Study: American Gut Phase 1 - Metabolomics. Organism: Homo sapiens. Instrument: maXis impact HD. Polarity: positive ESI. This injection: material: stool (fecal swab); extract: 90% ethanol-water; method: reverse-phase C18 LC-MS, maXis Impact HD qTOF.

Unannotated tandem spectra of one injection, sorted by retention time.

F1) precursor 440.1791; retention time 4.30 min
strong (>30%): 159.121 271.155 319.152 379.173 397.104
medium (5-30%): 119.088 133.085 142.949 145.105 173.064 173.118 175.088 182.124 195.112 202.074 223.152 251.178 258.974 263.176 277.197 281.179 283.103 303.196 335.143 351.283 353.172 377.237 379.100 388.271 399.113 401.141 404.245 407.247 415.068 418.754 422.262

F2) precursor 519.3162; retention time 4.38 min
strong (>30%): 519.313
medium (5-30%): 80.947 86.068 87.044 89.059 119.082 133.081 137.098 149.030 163.119 168.107 209.122 219.129 235.062 252.130 256.129 281.202 283.027 291.171 312.116 320.173 337.203 352.113 361.142 386.235 403.305 447.150 457.115 458.338 464.270 481.303 490.270 500.274 516.201 517.256 517.293

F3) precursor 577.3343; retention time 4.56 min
strong (>30%): 577.336
medium (5-30%): 123.077 124.076 139.107 153.947 159.115 162.950 177.088 197.152 198.077 201.100 203.051 210.125 223.150 230.095 230.129 259.132 261.111 261.144 282.064 326.160 344.836 366.206 375.162 413.249 438.209 451.166 459.306 461.697 481.270 497.264 525.569 558.091 558.283 575.267 575.312

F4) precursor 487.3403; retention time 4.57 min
strong (>30%): 487.342
medium (5-30%): 135.113 147.113 187.145 203.136 203.178 231.176 425.338
weak (<5%): 84.079 91.051 95.083 119.084 134.103 143.083 145.069 145.098 173.126 175.147 176.149 185.134 195.136 201.133 239.066 242.203 265.136 273.184 277.224 289.213 329.116 402.272 409.124 443.348 445.147 446.025 467.167 485.314

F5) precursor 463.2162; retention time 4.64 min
strong (>30%): 196.111 252.138 463.211
medium (5-30%): 117.066 135.078 136.033 146.057 148.082 149.099 155.878 177.111 180.083 181.069 194.128 197.092 197.133 209.152 215.052 220.142 221.152 239.172 242.283 243.206 252.108 253.136 277.201 279.204 280.142 320.315 343.214 346.815 354.115 402.214 405.175 413.266 423.196

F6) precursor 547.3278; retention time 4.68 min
strong (>30%): 422.244 423.240 547.333
medium (5-30%): 83.084 89.057 130.996 131.077 171.105 184.074 187.157 209.146 223.172 224.102 227.152 227.200 233.145 245.151 251.007 255.154 256.155 275.151 297.211 317.160 333.077 334.202 354.187 391.089 430.166 437.285 451.355 495.337 509.312 544.315 544.362 545.216 545.343

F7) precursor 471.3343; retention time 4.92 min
strong (>30%): 171.136
medium (5-30%): 172.139 453.310 469.217
weak (<5%): 133.085 454.301

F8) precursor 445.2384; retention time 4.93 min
strong (>30%): 445.245
medium (5-30%): 83.083 109.099 117.032 119.086 133.110 147.118 148.955 159.115 163.048 167.145 168.091 191.105 204.123 213.057 223.158 253.167 275.109 281.246 289.199 317.146 317.245 335.158 336.094 339.163 359.133 371.095 390.178 393.287 410.188 411.191 421.136 422.126 430.317 431.244 443.247

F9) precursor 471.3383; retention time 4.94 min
strong (>30%): 171.137
medium (5-30%): 89.060 107.084 109.094 172.142 173.140 177.115 349.197 453.309 454.311 465.261 469.199 469.237
weak (<5%): 149.092 205.152 222.972 234.147 241.178 250.179 314.206 336.119 446.138 449.250

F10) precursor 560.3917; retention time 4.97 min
strong (>30%): 171.137 558.382
medium (5-30%): 89.058 172.140 541.357
weak (<5%): 542.361

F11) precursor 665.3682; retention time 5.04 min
strong (>30%): 665.365
medium (5-30%): 89.058 95.084 99.985 123.120 124.077 171.135 185.131 195.167 217.160 221.141 225.161 227.148 234.185 246.147 311.233 327.082 336.085 343.130 347.257 381.123 462.272 487.143 495.238 533.032 539.157 556.006 604.264 605.880 644.383 645.124 647.307 662.414 663.399 663.434 663.482

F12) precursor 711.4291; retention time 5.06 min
strong (>30%): 413.265
medium (5-30%): 325.160 414.269 415.272 709.402
weak (<5%): 165.123 321.248 323.184 392.284
